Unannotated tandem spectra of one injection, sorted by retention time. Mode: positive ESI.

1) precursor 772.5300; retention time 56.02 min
m/e	RA
120.9659	4
164.0080	10
184.0730	100
185.0765	14
186.0774	3
631.5051	10
729.4810	21
772.5210	5

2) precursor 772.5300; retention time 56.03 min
m/e	RA
184.0319	82
185.0175	15
186.0880	3
386.2867	5
412.3385	4
631.6506	19
649.7245	9
729.5722	100

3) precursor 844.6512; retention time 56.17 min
m/e	RA
183.9655	13
659.7147	18
703.6049	6
783.6686	3
784.5391	18
785.6015	100
786.7230	70
808.6474	4
826.6864	5

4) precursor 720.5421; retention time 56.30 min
m/e	RA
184.0730	100
185.0766	17
186.0774	7
579.5247	23

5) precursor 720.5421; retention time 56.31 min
m/e	RA
184.0582	7
577.7062	10
578.6729	19
579.6237	100

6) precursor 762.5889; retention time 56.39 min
m/e	RA
184.0196	100
185.0010	26
185.9976	9
378.3173	12
385.3332	5

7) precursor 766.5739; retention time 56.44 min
m/e	RA
183.9661	100
526.4591	11
611.6290	6
625.5603	63
643.6761	4
668.5499	13
706.6653	4
707.5652	97
723.5471	57

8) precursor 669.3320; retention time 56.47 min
m/e	RA
277.2570	10
295.2608	100
339.9960	37
650.5178	5
651.7457	25
652.3580	91

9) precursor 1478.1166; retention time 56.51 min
m/e	RA
691.9712	8
692.6937	14
716.7729	4
717.8003	3
718.6949	100
732.7120	16
733.5087	3
734.6399	8
742.6355	4
744.7151	5
746.8464	4
760.6934	81
761.5922	7
774.8203	7
786.8149	18
787.7457	6
800.8024	3
943.8571	8
1419.1410	9

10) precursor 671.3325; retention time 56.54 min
m/e	RA
295.3279	44
296.3332	26
297.2994	24
340.0874	11
341.0789	5
342.0367	15
652.4990	5
653.6525	17
654.4379	100

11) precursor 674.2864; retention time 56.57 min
m/e	RA
95.0852	3
147.0616	3
160.0860	3
181.2165	3
201.1750	3
225.8055	3
266.2818	4
280.2924	3
283.2175	3
298.0244	3
311.2576	64
326.0231	3
352.7347	3
356.7969	3
364.2604	11
597.0426	4
674.2890	100

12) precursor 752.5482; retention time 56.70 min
m/e	RA
359.2698	14
360.2928	25
361.2876	15
364.2926	33
365.3030	41
366.2896	20
387.2870	8
388.3295	17
389.3323	10
390.3289	7
391.3608	7
392.3373	69
393.3280	100
394.3112	53
610.9844	3
611.5992	62
693.5245	5
733.6437	9
734.6163	43

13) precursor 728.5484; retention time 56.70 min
m/e	RA
95.0851	5
109.1006	3
266.2841	5
267.2873	4
363.2889	54
364.2917	100
365.2941	71
366.2658	8

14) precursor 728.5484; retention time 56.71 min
m/e	RA
363.3480	16
364.2852	87
365.2565	100
366.2458	46
391.2786	3
587.5884	9
710.5956	27

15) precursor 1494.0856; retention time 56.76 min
m/e	RA
706.6698	6
707.5490	4
732.5872	47
733.6268	76
734.6140	86
746.6584	7
747.6610	7
748.6287	18
749.6607	4
760.6030	100
761.6660	78
762.6266	30
774.6685	16
775.7015	12
800.7290	4
818.7150	4
917.6803	5
943.6792	13
944.6050	13
945.5574	7
1435.1122	13

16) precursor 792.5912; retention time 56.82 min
m/e	RA
183.9930	41
607.6196	10
649.5969	4
650.5980	48
651.5806	100
668.6613	3
732.6313	10
733.5755	73
747.7073	5
748.5511	48
749.5504	20

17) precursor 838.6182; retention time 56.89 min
m/e	RA
183.9997	100
184.9888	27
185.9943	8
653.6252	16

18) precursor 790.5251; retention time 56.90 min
m/e	RA
120.9658	30
124.9995	4
145.9974	3
164.0080	42
184.0729	100
185.0766	21
186.0773	18
341.3041	15
443.2520	4
461.2628	3
463.2211	6
605.5485	4
627.5331	26
649.5154	98
667.5254	4
747.4920	8

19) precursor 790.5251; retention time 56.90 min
m/e	RA
184.0080	16
185.0226	5
186.0763	3
605.6348	41
649.6029	95
667.6741	6
731.5880	11
747.5715	100

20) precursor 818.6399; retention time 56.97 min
m/e	RA
183.9799	61
552.3685	5
633.6770	28
677.5960	46
695.6380	5
758.6616	12
759.5757	100
760.5888	18
775.6984	12
800.7380	4

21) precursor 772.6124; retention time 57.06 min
m/e	RA
184.0361	100
185.0256	21
185.9932	5
631.6461	10
712.6353	3
729.5603	33

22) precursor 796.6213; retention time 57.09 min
m/e	RA
184.0047	100
184.9993	7
613.6259	7
653.6630	7
654.7057	30
655.6736	86
736.8907	3
737.6207	42

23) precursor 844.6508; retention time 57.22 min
m/e	RA
184.1002	8
645.7992	5
659.7463	100
661.6946	5
703.7782	20
784.8345	13
785.6647	38
786.7545	49
826.7704	9

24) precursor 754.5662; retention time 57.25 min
m/e	RA
363.3620	10
364.3404	25
365.3379	24
366.3110	7
389.4232	3
390.3559	46
391.3485	70
392.3360	40
571.6337	4
611.6729	4
612.6672	6
613.6517	70
695.5995	100
711.6334	4
736.6502	23

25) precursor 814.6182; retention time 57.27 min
m/e	RA
183.9957	100
184.9851	20
185.9870	6
629.5667	12
755.6021	23

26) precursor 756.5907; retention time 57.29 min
m/e	RA
184.0338	100
502.5021	5
573.7170	4
615.6673	26
633.6246	5
696.6600	7
697.6748	44

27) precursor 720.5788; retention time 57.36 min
m/e	RA
184.0669	100
185.0343	20
185.9950	4
479.4252	5

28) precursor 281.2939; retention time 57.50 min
m/e	RA
156.1217	6
212.2364	5
246.2191	9
247.2408	57
263.2286	11
264.2561	18
265.2245	100

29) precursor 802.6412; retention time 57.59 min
m/e	RA
183.9999	100
185.0040	20
186.0597	5
390.3347	7
413.3702	4
416.3480	7
442.4297	3
603.6633	18
617.7385	4
743.5558	5
744.7586	25
784.7841	11

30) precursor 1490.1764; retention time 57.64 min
m/e	RA
744.7184	80
745.6960	100
746.6753	37
758.6840	11
759.6920	14
760.6915	5
927.7511	6
928.7809	8
1431.2903	4

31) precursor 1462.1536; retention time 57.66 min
m/e	RA
718.6965	25
719.7290	37
720.7223	100
732.8094	5
733.7025	6
734.7148	12
744.7018	87
745.7019	39
746.7028	19
758.8203	17
759.8173	6
902.7334	4
903.7689	6
927.7428	10
928.7123	4
1405.2408	6

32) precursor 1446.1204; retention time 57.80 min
m/e	RA
603.6674	17
702.6137	4
742.6009	4
744.0762	15
744.7076	100

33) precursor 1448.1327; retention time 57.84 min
m/e	RA
603.6506	4
604.7338	7
703.7677	4
704.7094	4
744.6501	25
745.6638	61
746.6921	100

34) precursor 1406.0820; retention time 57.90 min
m/e	RA
339.3546	14
340.3390	15
341.3004	3
364.3033	40
365.2704	24
366.2970	3
561.6925	10
562.6222	16
563.6155	7
685.1647	5
685.8857	7
686.7343	4
702.5779	70
703.6443	100
704.6260	48
924.9885	8
925.9159	32
926.9033	25

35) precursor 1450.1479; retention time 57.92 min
m/e	RA
385.4050	5
702.4732	5
705.6494	4
706.6829	12
718.7000	4
732.7167	7
744.6539	6
745.7844	6
746.6613	68
747.6161	100
748.6179	68
901.6729	3
930.7184	4
969.7396	4
970.8730	6

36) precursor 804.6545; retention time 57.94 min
m/e	RA
184.0472	6
385.3431	7
386.4124	13
387.3550	7
418.3773	32
419.3907	49
420.3768	25
605.6678	100
619.7043	5
635.7376	9
663.6801	6
745.6422	14
746.8113	40
786.7494	13

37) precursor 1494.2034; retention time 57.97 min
m/e	RA
745.8096	4
746.7153	72
747.6794	100
748.6729	37
760.6931	13
761.7107	15
762.7905	5
929.7236	6
930.7960	9
931.8212	4
1434.1685	4
1435.1796	4

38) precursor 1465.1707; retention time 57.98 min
m/e	RA
718.7527	7
719.7217	9
720.7078	96
721.7211	15
722.7193	5
734.8079	15
744.7573	7
745.8478	13
746.7589	100
747.7377	17
748.7357	5
760.7894	18
903.7998	7
929.8718	10
1407.3613	8

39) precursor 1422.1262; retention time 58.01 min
m/e	RA
577.6672	6
578.6968	13
579.7729	14
702.6135	6
718.5790	16
719.7566	17
720.7529	100
746.7596	10

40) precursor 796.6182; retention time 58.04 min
m/e	RA
183.9760	100
184.9876	10
527.3569	4
655.6129	15
736.5714	3
737.5649	18

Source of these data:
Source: Homo sapiens
Acquired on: LTQ Orbitrap Velos
Preparation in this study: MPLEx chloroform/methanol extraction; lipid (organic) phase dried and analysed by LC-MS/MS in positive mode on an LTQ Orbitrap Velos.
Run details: treatment: MERS-CoV expressing RFP infection; material: Calu-3 2B4 cells; time: 24 hours; method: lipidomics, positive mode
Title: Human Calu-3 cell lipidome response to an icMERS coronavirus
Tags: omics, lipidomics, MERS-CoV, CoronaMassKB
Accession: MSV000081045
